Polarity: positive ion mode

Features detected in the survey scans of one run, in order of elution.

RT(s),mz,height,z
1017,111.023,1.4e1,-
1017,712.664,1.3e1,-
1018,595.606,3.9e1,-
1018,659.631,2.1e1,-
1018,102.088,1.9e1,-
1018,634.615,4.6e1,-
1018,630.600,4.4e1,-
1018,590.562,4.4e1,-
1018,559.489,2.0e1,-
1019,635.638,2.7e1,-
1019,360.329,4.8e1,-
1019,550.540,3.6e1,-
1019,303.313,2.7e1,-
1019,105.962,6.2e0,-
1020,193.162,3.0e1,-
1020,211.175,2.7e1,-
1020,674.664,2.6e1,-
1020,149.028,1.5e1,-
1020,721.569,1.2e1,-
1020,662.669,3.2e1,-
1020,146.983,3.0e1,-
1020,760.717,1.2e1,-
1020,528.438,8.1e0,-
1021,414.283,2.4e1,-
1021,583.486,1.2e1,-
1021,604.587,3.8e1,-
1021,572.517,2.0e1,-
1021,149.022,1.8e1,-
1022,542.575,1.6e1,-
1022,497.494,1.3e1,-
1022,538.537,5.0e1,-
1022,617.579,4.4e1,-
1022,573.521,2.3e1,-
1022,525.524,2.3e1,-
1022,556.573,2.2e1,-
1022,742.719,2.0e1,1
1022,112.088,1.7e1,-
1023,562.530,4.7e1,-
1023,585.514,3.0e1,-
1023,689.679,2.7e1,-
1023,102.094,1.8e1,-
1023,645.600,3.4e1,-
1023,520.482,3.1e1,-
1023,629.581,2.9e1,-
1023,714.697,2.9e1,-
1023,657.621,2.6e1,-
1023,679.682,2.3e1,-
1023,103.956,1.9e1,-
1024,579.559,4.7e1,-
1024,645.611,4.1e1,-
1024,659.639,3.1e1,-
1024,572.531,2.6e1,-
1024,597.491,1.7e1,-
1024,529.456,1.5e1,-
1024,504.448,1.3e1,-
1024,574.537,5.1e1,-
1024,631.599,4.5e1,-
1024,630.588,4.3e1,-
1024,549.508,4.0e1,-
1024,600.562,3.8e1,-
1024,182.195,3.7e1,-
1024,569.590,3.1e1,-
1024,558.505,3.0e1,-
1024,703.702,2.2e1,-
1024,502.426,1.4e1,-
1025,538.528,5.2e1,-
1025,674.651,4.5e1,-
1025,553.537,4.4e1,-
1025,368.395,3.8e1,-
1025,537.522,3.4e1,-
1025,103.960,2.6e1,-
1025,500.512,1.4e1,-
1025,591.567,5.1e1,-
1025,614.563,4.2e1,-
1025,575.527,3.5e1,-
1025,584.605,2.7e1,-
1025,627.577,2.7e1,-
1025,545.488,2.6e1,-
1025,671.614,2.6e1,-
1025,478.429,1.7e1,-
1025,105.959,1.6e1,-
1026,654.613,4.3e1,-
1026,102.088,2.7e1,-
1026,443.343,2.5e1,-
1026,519.474,2.2e1,-
1026,699.645,2.2e1,-
1026,507.469,1.8e1,-
1026,477.431,1.2e1,-
1026,561.504,4.7e1,-
1026,535.501,3.5e1,-
1026,509.488,2.9e1,-
1026,487.377,2.1e1,-
1026,483.475,1.3e1,-
1026,229.146,1.3e1,-
1027,716.685,3.6e1,-
1027,628.583,3.6e1,-
1027,517.452,1.9e1,-
1027,326.882,1.0e1,-
1027,728.696,2.9e1,-
1027,496.493,2.8e1,-
1027,690.615,2.3e1,-
1027,149.933,9.1e0,-
1028,647.617,5.2e1,-
1028,560.513,4.6e1,-
1028,611.623,4.0e1,-
1028,743.492,3.7e1,-
1028,583.615,2.7e1,-
1028,217.110,2.3e1,-
1028,615.555,5.1e1,-
1028,548.514,4.5e1,-
1028,668.634,3.6e1,-
1028,673.639,3.5e1,-
1028,583.592,3.2e1,-
1028,732.726,2.7e1,-
1028,497.480,1.9e1,-
1029,533.475,3.2e1,-
1029,391.297,2.9e1,-
1029,265.970,2.7e1,-
1029,505.449,2.5e1,-
1029,541.556,2.2e1,-
1029,522.503,4.8e1,-
1029,555.576,2.3e1,-
1029,504.468,1.3e1,-
1029,111.020,1.2e1,-
1030,579.553,4.3e1,-
1030,523.502,3.6e1,-
1030,441.303,2.9e1,-
1030,520.495,2.8e1,-
1030,112.090,2.5e1,-
1030,491.438,2.2e1,-
1030,422.374,1.6e1,-
1030,714.241,9.1e0,-
1030,551.531,4.7e1,-
1030,526.539,4.3e1,-
1030,704.674,3.8e1,-
1030,519.468,2.9e1,-
1030,558.501,2.6e1,-
1030,700.217,2.2e1,-
1030,541.443,1.3e1,-
1030,502.425,1.3e1,-
1030,785.753,1.3e1,-
1031,651.663,5.1e1,-
1031,718.705,4.7e1,-
1031,537.516,3.4e1,-
1031,419.322,3.1e1,-
1031,699.227,2.6e1,-
1031,529.453,2.6e1,-
1031,704.704,5.1e1,-
1031,642.602,4.6e1,-
1031,684.217,4.4e1,-
1031,522.495,4.3e1,-
1031,146.981,3.7e1,-
1031,571.498,3.3e1,-
1031,503.432,2.1e1,-
1031,683.645,1.7e1,-
1031,770.713,1.5e1,-
1032,656.605,4.3e1,-
1032,643.582,3.8e1,-
1032,724.700,3.0e1,-
1032,103.957,2.7e1,-
1032,525.510,2.5e1,-
1033,563.536,4.8e1,-
1033,658.630,4.7e1,-
1033,680.682,4.6e1,-
1033,565.558,4.4e1,-
1033,575.531,4.3e1,-
1033,561.516,4.1e1,-
1033,438.384,1.5e1,-
1033,555.461,1.5e1,-
1033,588.550,5.1e1,-
1033,678.669,4.9e1,-
1033,697.640,2.4e1,-
1034,600.555,4.3e1,-
1034,666.682,4.1e1,-
1034,700.671,3.7e1,-
1034,663.478,3.4e1,-
1034,558.510,3.4e1,-
1034,102.092,2.2e1,-
1034,226.953,4.5e1,-
1034,659.619,4.2e1,-
1034,339.352,3.9e1,-
1034,675.659,3.5e1,-
1034,691.659,3.4e1,-
1034,487.384,3.3e1,-
1034,273.175,3.0e1,-
1034,399.316,2.3e1,-
1035,609.604,4.7e1,-
1035,645.622,4.6e1,-
1035,549.513,3.9e1,-
1035,615.561,3.9e1,-
1035,698.657,3.4e1,-
1035,639.680,2.1e1,-
1035,466.434,1.7e1,-
1035,408.374,1.4e1,-
1035,782.746,1.3e1,-
1035,572.525,4.3e1,-
1035,574.532,4.1e1,-
1035,701.681,2.9e1,-
1035,498.502,2.4e1,-
1035,517.444,2.2e1,-
1035,738.704,1.5e1,-
1035,490.432,1.5e1,-
1035,365.889,1.1e1,-
1036,670.629,4.6e1,-
1036,570.594,3.9e1,-
1036,589.549,3.8e1,-
1036,627.571,3.4e1,-
1036,673.658,3.1e1,-
1036,507.466,3.0e1,-
1036,714.686,2.8e1,-
1036,489.407,1.8e1,-
1036,111.021,1.1e1,-
1036,722.702,4.2e1,-
1036,510.498,3.7e1,-
1036,546.503,3.4e1,-
1036,521.486,3.3e1,-
1036,103.961,2.2e1,-
1037,540.552,4.9e1,-
1037,706.715,3.7e1,-
1037,518.472,3.6e1,-
1037,273.170,3.6e1,-
1037,544.491,2.6e1,-
1037,494.464,2.4e1,-
1037,742.707,2.4e1,-
1037,724.677,2.2e1,-
1037,440.436,7.1e0,-
1037,609.615,5.2e1,-
1037,581.586,5.1e1,-
1037,647.628,4.9e1,-
1037,672.632,4.5e1,-
1037,677.684,3.3e1,-
1037,339.346,3.2e1,-
1037,265.966,3.0e1,-
1037,149.940,1.0e1,-
1038,600.562,3.8e1,-
1038,534.504,3.7e1,-
1038,661.642,3.5e1,-
1038,587.524,3.5e1,-
1038,696.648,3.2e1,-
1038,691.692,2.6e1,-
1038,684.632,2.4e1,-
1038,583.469,1.9e1,-
1038,526.428,1.6e1,-
1038,526.532,3.9e1,-
1038,107.971,9.5e0,-
1039,524.523,5.2e1,-
1039,656.615,3.9e1,-
1039,679.685,2.3e1,-
1039,481.452,1.7e1,-
1039,479.442,1.6e1,-
1039,173.076,1.5e1,-
1039,729.725,1.4e1,-
1039,617.568,4.8e1,-
1039,641.595,4.0e1,-
1039,559.511,2.3e1,-
1040,651.646,4.4e1,-
1040,601.546,4.4e1,-
1040,612.618,3.8e1,-
1040,702.696,3.1e1,-
1040,492.460,2.6e1,-
1040,495.481,2.5e1,-
1040,528.554,1.9e1,-
1040,149.032,1.1e1,-
1040,565.556,4.7e1,-
1040,591.561,4.5e1,-
1040,588.542,3.7e1,-
1040,710.677,3.1e1,-
1040,641.579,3.1e1,-
1040,497.486,1.8e1,-
1040,493.455,1.8e1,-
1040,472.499,7.1e0,-
1041,548.521,4.6e1,-
1041,567.577,4.6e1,-
1041,720.714,3.8e1,-
1041,273.173,3.7e1,-
1041,480.441,2.2e1,-
1041,774.780,1.2e1,-
1042,647.637,3.7e1,-
1042,421.349,1.3e1,-
1042,105.960,1.0e1,-
1042,556.571,3.0e1,-
1042,728.690,2.9e1,-
1042,493.444,2.2e1,-
1042,466.423,2.0e1,-
1042,778.757,1.0e1,-
1042,776.747,9.7e0,-
1042,525.425,6.1e0,-
1043,700.682,3.3e1,-
1043,544.488,2.6e1,-
1043,229.145,1.9e1,-
1043,525.519,3.4e1,-
1043,587.531,3.4e1,-
1043,583.602,3.0e1,-
1043,463.400,1.6e1,-
1043,723.776,9.1e0,-
1044,609.622,4.9e1,-
1044,560.516,4.5e1,-
1044,665.655,4.3e1,-
1044,663.658,4.3e1,-
1044,631.606,4.1e1,-
1044,691.694,3.8e1,-
1044,508.482,3.2e1,-
1044,570.490,3.0e1,-
1044,611.633,2.8e1,-
1044,494.460,2.4e1,-
1044,548.515,4.9e1,-
1044,615.562,4.4e1,-
1044,522.497,4.3e1,-
1044,656.611,4.1e1,-
1044,534.500,4.1e1,-
1044,102.093,2.0e1,-
1044,441.290,1.5e1,-
1044,440.427,8.1e0,-
1045,551.528,4.1e1,-
1045,535.497,4.1e1,-
1045,581.594,3.6e1,-
1045,533.472,3.4e1,-
1045,530.471,1.8e1,-
1045,393.308,1.5e1,-
1045,149.938,1.4e1,-
1045,514.541,1.3e1,-
1045,481.455,1.2e1,-
1045,643.593,3.6e1,-
1045,627.565,3.6e1,-
1045,600.559,3.3e1,-
1045,547.502,3.2e1,-
1045,671.622,3.0e1,-
1045,586.525,2.9e1,-
1045,438.392,1.5e1,-
1045,331.210,1.4e1,-
1046,649.634,5.0e1,-
1046,506.470,3.6e1,-
1046,746.732,3.2e1,-
1046,583.589,2.9e1,-
1046,519.458,2.7e1,-
1046,558.512,2.5e1,-
1046,507.457,2.5e1,-
1046,491.426,2.0e1,-
1046,559.502,2.9e1,-
1046,673.639,2.8e1,-
1046,544.500,2.6e1,-
1047,553.554,3.6e1,-
1047,726.679,2.2e1,-
1047,467.425,1.9e1,-
1047,499.517,1.1e1,-
1047,798.541,3.8e1,-
1047,719.684,2.5e1,-
1047,710.664,2.4e1,-
1047,129.991,2.3e1,-
1047,452.417,1.8e1,-
1048,661.644,4.6e1,-
1048,629.583,4.0e1,-
1048,714.690,3.2e1,-
1048,720.717,3.1e1,-
1048,466.437,1.7e1,-
1048,589.540,4.5e1,-
1048,687.653,3.2e1,-
1048,770.731,1.8e1,-
1048,481.451,1.7e1,-
1048,500.522,1.5e1,-
1049,718.699,3.5e1,-
1049,506.458,2.5e1,-
1049,495.458,2.0e1,-
1049,766.748,1.5e1,-
1049,757.707,1.4e1,-
1049,676.668,5.1e1,-
1049,565.546,4.6e1,-
1049,549.515,3.9e1,-
1049,508.496,3.2e1,-
1049,525.520,2.7e1,-
1049,545.477,2.6e1,-
1050,595.584,4.7e1,-
1050,536.525,4.7e1,-
1050,494.473,1.9e1,-
1050,572.519,3.5e1,-
1050,542.565,1.8e1,-
1050,124.087,1.4e1,-
1051,612.599,4.7e1,-
1051,524.523,4.2e1,-
1051,451.419,1.1e1,-
1051,522.505,4.7e1,-
1051,534.506,4.7e1,-
1051,589.545,4.4e1,-
1052,678.685,4.9e1,-
1052,689.675,2.6e1,-
1052,529.450,1.6e1,-
1052,464.421,1.3e1,-
1052,182.194,3.6e1,-
1052,520.488,3.6e1,-
1053,645.607,5.0e1,-
1053,547.497,3.2e1,-
1053,496.490,2.9e1,-
1053,728.706,2.8e1,-
1053,507.467,2.4e1,-
1053,509.478,2.0e1,-
1053,694.680,4.3e1,-
1053,587.518,3.6e1,-
1053,691.677,3.0e1,-
1053,112.088,2.7e1,-
1053,517.457,2.5e1,-
